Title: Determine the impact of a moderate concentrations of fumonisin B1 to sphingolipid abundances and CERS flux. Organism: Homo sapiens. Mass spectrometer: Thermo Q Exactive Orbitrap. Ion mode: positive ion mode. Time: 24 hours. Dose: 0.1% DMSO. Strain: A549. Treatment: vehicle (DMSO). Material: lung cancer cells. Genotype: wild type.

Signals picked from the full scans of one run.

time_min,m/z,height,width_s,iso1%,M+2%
15.41,893.760,1.5e5,12,-,-
15.42,732.618,2.0e5,6,47,-
15.43,1287.360,1.7e5,29,-,-
15.44,955.773,5.4e5,24,78,31
15.47,694.650,4.6e5,20,44,15
15.50,660.666,5.1e5,6,-,-
15.50,1453.993,1.7e5,10,-,-
15.51,661.669,3.6e5,6,-,-
15.52,680.683,7.8e5,7,47,17
15.52,702.665,4.7e5,7,42,-
15.53,662.672,9.7e5,7,48,12
15.53,678.676,4.6e5,6,59,-
15.53,1465.951,3.1e5,10,106,40
15.53,601.519,3.0e5,10,49,-
15.53,700.657,2.8e5,7,60,-
15.53,1495.039,2.6e5,10,-,-
15.53,1427.997,1.9e6,10,87,43
15.53,1472.964,1.1e6,10,53,-
15.53,888.802,6.4e5,57,-,-
15.53,1493.943,4.5e5,12,105,56
15.53,953.828,3.3e5,19,22,-
15.53,1727.464,1.6e5,19,-,-
15.54,636.666,3.4e5,7,49,-
15.54,945.775,2.7e5,26,-,-
15.54,1487.934,1.7e5,11,-,-
15.54,1411.963,1.7e5,8,87,-
15.54,1072.811,1.6e5,14,-,-
15.55,1496.042,2.4e5,9,54,-
15.55,1472.463,1.5e5,8,66,-
15.56,1471.961,1.1e6,10,-,-
15.56,1407.008,3.4e5,9,90,-
15.56,974.730,2.1e5,11,-,-
15.57,1720.468,4.5e5,21,-,-
15.57,584.562,3.8e5,6,34,-
15.57,684.614,3.8e5,11,37,-
15.58,826.698,2.3e5,35,-,-
15.59,915.685,2.6e5,14,76,-
15.59,879.255,1.9e5,6,-,-
15.59,1072.311,1.9e5,11,49,-
15.60,858.695,4.9e5,7,67,103
15.60,896.709,3.8e5,12,68,-
15.60,973.727,2.9e5,11,-,-
15.60,1071.311,1.6e5,10,101,-
15.60,899.711,8.5e5,14,66,24
15.60,1721.469,6.3e5,26,133,-
15.60,941.805,2.6e5,7,72,-
15.60,669.558,2.1e5,12,-,-
15.60,665.607,1.9e5,14,-,-
15.60,1738.480,1.6e5,6,167,-
15.61,845.743,3.4e5,13,38,-
15.61,879.757,1.8e5,6,96,-
15.61,882.684,1.5e5,7,-,-
15.63,825.695,3.9e5,35,-,-
15.63,665.570,1.6e5,66,-,-
15.64,664.603,4.1e5,14,-,-
15.67,1051.853,2.5e5,18,40,-
15.68,522.561,2.3e5,6,40,-
15.72,905.758,3.0e5,42,-,-
15.72,1050.850,2.9e5,20,-,-
15.72,1417.001,2.8e5,12,-,-
15.72,1459.962,2.4e5,12,84,45
15.72,670.635,1.9e5,8,-,-
15.74,1437.979,6.2e5,11,84,41
15.75,902.808,3.8e5,44,29,-
15.75,994.331,3.1e5,6,75,75
15.75,1650.448,2.8e5,19,73,41
15.75,748.791,2.6e5,8,68,-
15.76,1433.024,1.1e6,12,100,41
15.76,923.728,3.6e5,14,-,-
15.76,1415.997,3.2e5,11,-,-
15.76,731.765,2.2e5,8,61,-
15.76,858.753,1.9e5,26,-,-
15.77,898.770,2.1e5,15,56,-
15.78,1683.540,1.6e5,12,-,-
15.80,901.806,1.3e6,114,-,-
15.80,551.504,6.8e5,26,39,9
15.80,922.724,5.3e5,13,-,-
15.81,1454.013,7.9e5,11,84,40
15.81,1647.450,3.6e5,20,121,100
15.81,1479.005,2.5e5,10,29,-
15.81,1475.995,1.4e6,11,94,-
15.81,577.519,1.3e6,23,40,-
15.81,967.821,3.2e5,8,66,29
15.81,1399.964,2.7e5,8,95,67
15.81,1646.449,2.2e5,17,-,-
15.81,1684.543,1.7e5,13,81,-
15.82,871.716,6.5e5,20,70,-
15.82,1395.008,5.8e5,9,83,39
15.82,1497.977,5.1e5,11,84,52
15.83,549.488,4.1e5,31,39,-
15.83,930.761,3.9e5,16,-,-
15.83,1519.959,2.1e5,13,91,57
15.83,1377.981,1.7e5,8,97,-
15.84,701.606,3.0e5,12,-,-
15.84,579.536,2.2e5,19,51,-
15.85,1478.001,6.4e5,11,-,-
15.85,696.650,4.8e5,14,52,-
15.85,945.732,1.9e5,14,-,-
15.86,929.758,5.8e5,19,-,-
15.86,782.724,4.1e5,13,56,-
15.86,661.614,3.4e5,14,42,-
15.90,926.759,5.6e5,16,67,20
15.93,1065.304,2.1e5,10,-,-
16.00,1459.040,6.9e5,12,-,-
16.00,1447.962,4.3e5,9,82,-
16.01,1403.998,7.7e5,8,77,38
16.01,1463.995,3.3e5,10,91,52
16.01,939.821,2.9e5,28,38,-
16.02,1425.979,1.4e6,9,85,39
16.02,1442.012,1.8e5,10,86,-
16.03,1460.043,5.9e5,12,51,-
16.03,1469.943,2.3e5,7,83,-
16.08,1213.341,7.6e5,19,82,-
16.08,876.714,1.6e5,17,-,-
16.10,870.755,1.8e6,16,62,18
16.11,1000.745,2.4e5,10,42,-
16.11,1020.802,1.8e5,12,59,29
16.11,1211.342,1.7e5,15,208,-
16.12,722.666,6.4e5,9,50,14
16.12,925.726,5.6e5,33,-,-
16.12,1214.341,4.8e5,17,78,-
16.12,938.818,4.1e5,34,-,-
16.12,875.711,2.6e5,14,-,-
16.12,949.725,1.5e5,10,-,-
16.13,727.621,3.6e5,10,45,-
16.14,999.742,3.2e5,10,-,-
16.14,615.591,1.9e5,13,-,-
16.15,944.771,1.2e6,12,72,-
16.15,619.543,6.1e5,12,48,13
16.15,926.730,3.3e5,34,-,-
16.15,1502.010,3.1e5,9,66,39
16.15,687.629,3.0e5,9,46,-
16.16,1497.054,4.5e5,13,-,-
16.16,941.700,1.9e5,14,-,-
16.16,1215.839,1.6e5,13,-,-
16.19,614.587,4.3e5,13,-,-
16.19,1311.174,1.6e5,10,-,-
16.20,735.548,7.3e5,13,58,-
16.20,1000.834,5.9e5,24,-,-
16.20,1498.058,4.2e5,13,54,25
16.20,923.780,2.1e5,26,-,-
16.21,575.504,4.4e5,23,42,-
16.22,1312.177,1.9e5,7,59,-
16.22,1411.205,5.3e5,8,111,59
16.22,697.592,2.9e5,11,48,-
16.23,1433.022,2.7e5,12,-,-
16.24,721.580,5.5e5,13,-,-
16.25,1455.004,4.9e5,13,-,-
16.25,1497.966,2.0e5,13,-,-
16.25,1515.312,1.6e5,9,-,-
16.27,1510.356,3.7e5,9,109,59
16.27,1467.966,2.6e5,12,81,49
16.28,1430.012,1.6e6,13,85,44
16.28,1473.976,9.8e5,14,99,50
16.28,981.789,3.0e5,30,-,-
16.28,1489.948,2.0e5,13,71,-
16.28,864.875,1.5e5,9,-,-
16.29,1495.958,5.0e5,12,87,-
16.29,838.786,4.2e5,21,64,-
16.30,1027.853,4.0e5,21,44,-
16.30,982.791,2.4e5,38,-,-
16.31,557.538,4.5e5,12,-,-
16.32,978.840,4.8e5,32,-,-
16.32,1609.508,3.7e5,9,97,52
16.33,834.700,8.9e5,11,57,19
16.33,843.781,2.5e5,10,-,-
16.33,1409.023,1.5e5,9,84,-
16.34,556.535,1.1e6,12,-,-
16.34,1026.849,6.2e5,20,-,-
16.35,915.764,2.2e5,8,93,-
16.35,1672.540,1.5e5,12,-,-
16.35,542.510,2.8e5,9,-,-
16.35,1813.498,1.9e5,7,142,-
16.36,812.765,1.1e6,12,-,-
16.36,1615.466,1.8e5,9,61,-
16.36,841.801,1.6e5,11,-,-
16.37,817.720,1.8e5,10,-,-
16.37,1715.585,1.7e5,6,-,-
16.38,729.677,1.8e5,6,62,-
16.39,808.740,6.1e5,20,-,-
16.39,1673.544,1.9e5,11,59,-
16.39,852.714,1.8e5,27,-,-
16.39,1485.055,1.7e5,12,94,44
16.40,922.859,3.8e5,19,-,-
16.41,608.567,1.6e5,18,-,-
16.42,846.755,1.9e6,47,-,-
16.42,918.844,3.0e5,19,-,-
16.42,941.781,2.0e5,16,-,-
16.42,848.761,3.4e5,46,-,-
16.43,809.743,3.7e5,20,-,-
16.43,775.637,3.4e5,16,-,-
16.46,921.856,1.6e6,19,-,-
16.46,851.711,3.2e5,36,-,-
16.46,940.778,3.0e5,18,-,-
16.47,620.566,4.3e5,17,50,13
16.49,847.759,1.1e6,44,-,-
16.49,771.685,6.9e5,17,-,-
16.49,776.640,2.1e5,14,-,-
16.50,601.519,1.5e5,15,-,-
16.51,1435.039,4.2e5,9,-,-
16.51,1522.978,2.8e5,12,47,-
16.52,770.681,1.1e6,18,-,-
16.52,772.688,2.1e5,17,-,-
16.53,603.535,5.9e5,31,46,-
16.53,1437.046,1.8e5,9,-,-
16.55,1499.992,5.8e5,13,86,48
16.56,1478.010,1.5e6,12,93,47
16.56,1456.029,8.4e5,12,80,45
16.56,1436.043,3.6e5,10,-,-
16.56,1521.974,3.0e5,12,-,-
16.56,1439.995,2.0e5,10,95,47
16.56,899.738,1.7e5,23,-,-
16.56,1428.391,1.4e6,12,-,-
16.56,879.812,7.9e5,28,18,-
16.56,972.793,7.8e5,14,26,-
16.56,898.777,5.9e5,19,-,-
16.56,1430.390,4.2e5,11,54,-
16.58,975.742,3.5e5,15,-,-
16.58,906.813,1.6e5,25,-,-
16.59,1427.392,1.8e6,12,-,-
16.59,1424.393,1.5e6,12,-,-
16.59,1277.261,2.4e5,8,-,-
16.60,654.609,2.2e5,12,-,-
16.62,1429.390,7.2e5,12,-,-
16.62,1278.264,2.0e5,9,67,-
16.63,901.726,4.5e5,18,59,-
16.63,976.746,2.4e5,15,-,-
16.63,668.576,1.8e5,9,53,-
16.64,899.780,1.6e5,13,-,-
16.66,897.732,5.7e5,28,-,-
16.67,371.163,2.1e5,127,-,-
16.67,929.828,1.9e5,24,-,-
16.68,883.763,5.5e5,30,-,-
16.69,931.773,4.9e5,24,74,-
16.70,605.551,2.9e5,19,-,-
16.70,928.825,7.6e5,26,-,-
16.71,955.774,7.7e5,18,72,23
16.71,578.523,5.0e5,32,-,-
16.71,1270.217,2.7e5,9,88,-
16.71,1069.351,2.6e5,7,84,63
16.71,971.749,2.5e5,15,-,-
16.71,1068.350,2.2e5,7,-,-
16.72,898.735,3.9e5,27,-,-
16.75,882.761,1.6e6,30,-,-
16.75,577.519,1.2e6,38,-,-
16.75,900.802,1.2e6,21,-,-
16.75,1263.174,2.6e5,10,-,-
16.75,905.758,2.2e5,17,-,-
16.76,661.532,1.9e5,13,53,-
16.76,965.837,1.7e5,33,-,-
16.77,1466.011,2.9e5,13,-,-
16.77,370.355,1.6e6,20,-,-
16.77,901.806,8.4e5,19,-,-
16.77,1462.059,5.0e5,14,-,-
16.77,1264.177,2.4e5,10,53,-
16.79,969.837,3.1e5,10,61,30
16.80,1461.055,5.8e5,15,-,-
16.80,906.761,1.5e5,15,-,-
16.81,1463.062,2.3e5,14,-,-
16.82,1467.014,2.3e5,13,-,-
16.83,371.358,2.1e5,20,-,-
16.84,720.666,2.8e5,25,55,18
16.85,902.758,3.5e5,17,61,20
16.85,964.834,2.8e5,26,-,-
16.85,1314.193,2.2e5,10,45,-
16.85,1313.190,1.5e5,10,-,-
16.88,712.645,2.9e5,9,41,-
16.88,1099.617,2.7e5,7,49,-
16.90,1449.977,4.8e5,8,84,37
16.90,1427.995,1.3e6,9,84,45
16.90,1406.013,6.5e5,9,86,41
16.90,1471.959,2.2e5,10,84,-
16.91,695.574,1.8e6,13,48,12
16.91,711.548,3.0e5,12,-,-
16.93,884.769,1.7e5,43,72,-
16.95,1504.027,1.5e5,16,-,-
16.98,946.787,1.4e6,39,-,-
16.98,835.759,4.2e5,38,-,-
16.98,1573.432,3.2e5,18,122,99
16.98,882.792,2.4e5,21,-,-
16.98,357.147,1.8e5,84,-,-
16.99,1499.072,2.6e5,17,101,-
17.00,808.776,1.5e5,28,64,-
17.02,908.772,8.7e5,19,66,-
17.04,1572.432,1.8e5,18,-,-
17.04,883.794,1.7e5,20,36,-
17.05,834.756,6.2e5,39,-,-
17.05,550.593,2.2e5,7,43,-
17.05,910.778,2.0e5,15,-,-
17.08,698.666,3.4e5,10,46,12
17.08,951.742,1.9e5,35,-,-
17.09,947.791,9.1e5,37,36,-
17.09,703.622,2.4e5,9,43,-
17.09,663.629,2.2e5,8,48,-
17.09,840.792,1.6e5,16,-,-
17.14,1449.056,1.3e6,12,84,-
17.14,887.690,1.1e6,8,70,23
17.14,1454.011,6.1e5,12,94,47
17.14,1476.996,2.1e5,11,64,-
17.14,1434.036,1.5e5,12,-,-
17.15,903.664,3.8e5,8,-,-
17.17,864.803,5.2e5,31,57,-
17.17,928.774,3.3e5,17,-,-
17.17,1475.993,2.5e5,12,-,-
17.18,996.803,2.1e6,13,74,25
17.18,922.787,1.3e6,36,-,-
17.18,1451.062,6.0e5,11,38,-
17.18,838.787,5.4e5,18,78,-
17.18,1432.029,3.1e5,13,103,-
17.18,1001.758,2.6e5,14,-,-
17.18,904.668,2.3e5,8,35,-
17.18,972.802,1.8e5,38,75,-
17.18,724.682,5.3e5,20,49,-
17.19,729.638,3.2e5,23,48,-
17.20,923.791,8.2e5,37,-,-
17.20,929.778,2.0e5,17,-,-
17.20,1002.762,1.6e5,15,45,-
17.23,689.645,2.4e5,22,-,-
17.24,1202.337,1.3e6,9,109,-
17.24,1208.333,1.7e5,7,-,-
17.26,953.776,2.0e5,6,81,-
17.29,790.839,1.6e5,10,56,-
17.30,1052.866,1.9e5,20,-,-
17.32,551.504,2.1e5,17,-,-
17.33,798.747,4.6e5,15,-,-
17.33,802.699,3.1e5,14,32,-
17.38,801.695,5.7e5,14,-,-
17.38,873.775,5.2e5,39,-,-
17.38,523.473,3.0e5,14,41,-
17.39,1458.045,2.4e5,15,-,-
17.40,872.772,8.8e5,41,-,-
17.40,1477.078,4.5e5,17,32,-
17.40,1503.012,1.6e5,17,63,36
17.41,1475.072,1.0e6,16,-,-
17.41,874.778,1.8e5,35,-,-
17.41,957.789,1.6e5,22,-,-
17.41,550.556,1.6e5,10,45,-
17.42,1480.027,4.6e5,16,-,-
17.42,970.787,4.3e5,16,-,-
17.42,915.822,2.3e5,37,-,-
17.42,1482.033,2.0e5,16,-,-
17.43,533.530,1.9e5,9,43,-
17.43,1003.853,1.8e5,29,-,-
17.45,1476.075,9.1e5,17,-,-
17.45,904.825,7.8e5,25,-,-
17.45,953.837,6.5e5,25,38,-
17.45,928.825,5.2e5,22,21,-
17.45,931.774,3.8e5,20,64,-
17.45,1502.009,2.0e5,17,-,-
17.45,877.727,2.0e5,17,46,-
17.45,1481.030,4.3e5,16,-,-
17.45,971.791,3.1e5,14,-,-
17.46,822.756,1.8e5,24,-,-
17.47,1459.048,2.3e5,14,-,-
17.47,905.828,1.7e5,25,-,-
17.48,952.834,9.0e5,24,-,-
17.48,907.774,5.9e5,25,-,-
17.48,914.818,3.4e5,38,-,-
17.48,927.743,2.0e5,35,-,-
17.49,924.794,2.9e5,36,28,-
17.49,1002.850,2.6e5,31,-,-
17.52,718.641,3.2e5,14,19,-
17.53,934.787,2.9e5,17,-,-
17.55,721.590,1.0e6,15,55,15
17.55,750.698,3.9e5,10,49,13
17.55,755.653,2.2e5,12,48,-
17.56,860.771,1.8e5,14,-,-
17.56,935.790,1.8e5,19,-,-
17.60,500.473,3.9e5,10,32,-
17.63,736.648,1.4e6,9,47,11
17.63,486.457,1.2e6,9,30,5
17.63,666.619,4.6e5,15,51,12
17.63,671.574,4.0e5,14,46,12
17.63,752.622,3.5e5,9,53,-
17.63,730.687,2.3e5,10,-,-
17.63,737.564,2.1e5,16,-,-
17.82,325.126,3.1e5,51,-,-
17.87,984.561,2.9e5,13,47,-
17.88,627.536,2.0e5,13,43,-
17.98,439.886,2.7e5,31,-,-
18.48,594.845,1.8e5,141,-,-
18.49,572.863,1.9e5,139,-,-
